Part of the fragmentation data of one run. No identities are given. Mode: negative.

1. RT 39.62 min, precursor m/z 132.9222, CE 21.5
100.9320 6
115.9193 100
116.9194 4
132.9221 20

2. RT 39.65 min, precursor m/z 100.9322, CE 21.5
72.0307 1
100.9321 100

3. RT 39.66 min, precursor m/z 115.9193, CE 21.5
70.6112 2
99.9243 11
115.9193 100

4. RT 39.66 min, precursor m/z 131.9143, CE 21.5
99.9243 12
100.9322 8
115.9193 100

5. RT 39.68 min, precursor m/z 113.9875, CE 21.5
68.9943 100
69.9976 80
97.9298 67
113.9878 15

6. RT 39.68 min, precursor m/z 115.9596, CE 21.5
99.9243 100
115.9619 5

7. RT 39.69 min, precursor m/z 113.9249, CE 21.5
68.9942 15
69.9976 13
96.0875 1
97.9297 9
113.9249 100

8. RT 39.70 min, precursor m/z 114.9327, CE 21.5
60.8948 2
68.9941 8
97.9299 9
99.9243 73
114.9327 100

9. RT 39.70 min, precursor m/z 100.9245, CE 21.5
71.0158 6
71.0201 3
100.9245 100

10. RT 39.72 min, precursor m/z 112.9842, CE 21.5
68.9942 100
112.9842 11

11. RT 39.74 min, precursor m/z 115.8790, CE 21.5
71.1962 12
99.9243 100
115.8785 8

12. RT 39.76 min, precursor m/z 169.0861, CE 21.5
70.5810 8
71.1964 30
71.2004 18
72.8028 7
72.9908 8
75.6409 7
107.3937 8
116.4942 6
125.0958 100
133.2677 8
169.0855 41

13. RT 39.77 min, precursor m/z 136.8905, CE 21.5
93.0333 8
93.0444 4
105.1401 3
136.8905 100

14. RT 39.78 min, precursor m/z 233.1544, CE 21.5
83.0488 3
84.0226 2
84.0983 2
142.9096 2
167.1892 2
188.9412 2
233.1544 100

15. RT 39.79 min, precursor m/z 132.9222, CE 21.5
100.9321 8
115.9193 100
116.9196 5
132.9221 19

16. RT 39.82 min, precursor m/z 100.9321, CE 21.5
70.3683 4
100.9321 100

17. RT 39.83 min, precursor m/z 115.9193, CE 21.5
70.6103 3
99.9242 9
115.9193 100

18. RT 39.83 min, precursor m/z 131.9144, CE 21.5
99.9242 12
100.9320 5
115.9194 100

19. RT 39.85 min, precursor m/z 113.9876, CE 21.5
52.9929 9
68.9942 100
69.9976 86
97.9298 60
109.0439 9
113.9877 16

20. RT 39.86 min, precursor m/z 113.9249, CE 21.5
66.9586 2
68.9943 15
69.9977 15
97.9299 10
113.9249 100

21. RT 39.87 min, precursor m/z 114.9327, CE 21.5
68.9942 6
93.0615 3
97.9298 7
99.0699 2
99.9243 69
114.9327 100

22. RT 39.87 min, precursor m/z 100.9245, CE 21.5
50.9133 1
100.9246 100

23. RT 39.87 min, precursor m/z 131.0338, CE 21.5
87.0437 25
88.9680 9
98.9375 13
99.9243 43
113.9250 100
118.1098 8
131.0334 9

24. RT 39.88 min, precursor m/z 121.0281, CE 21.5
59.8506 7
66.4908 6
66.5675 7
70.8305 7
71.1944 26
71.1985 21
121.0282 100

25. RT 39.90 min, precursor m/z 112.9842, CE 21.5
68.9942 100
112.9843 10

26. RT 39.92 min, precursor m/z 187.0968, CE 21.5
59.0485 4
98.9377 6
99.9239 8
113.9248 16
115.9195 6
125.0958 50
142.8974 9
142.9278 12
143.8971 8
158.8917 11
159.8929 10
187.0969 100

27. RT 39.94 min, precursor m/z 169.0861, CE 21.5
56.7193 7
58.5985 8
62.9732 8
71.1957 34
71.1996 18
81.8301 9
125.0960 100
169.0861 24

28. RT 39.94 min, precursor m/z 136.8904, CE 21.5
93.0330 8
93.0446 8
136.8905 100

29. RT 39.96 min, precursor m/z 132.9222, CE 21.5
100.9322 6
115.9193 100
116.9195 3
132.9221 21

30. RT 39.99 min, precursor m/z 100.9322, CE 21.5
54.0745 1
66.0361 1
71.0159 1
83.9292 1
100.9321 100

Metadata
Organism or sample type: Solanum lycopersicum
MS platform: Thermo Q Exactive Plus Orbitrap
Treatment: hypoxia (48 h waterlogging)
Material: roots
Strain: Moneymaker
Extract: isopropanol/chloroform/methanol lipid extraction
Method: C30 reversed phase, negative mode
Run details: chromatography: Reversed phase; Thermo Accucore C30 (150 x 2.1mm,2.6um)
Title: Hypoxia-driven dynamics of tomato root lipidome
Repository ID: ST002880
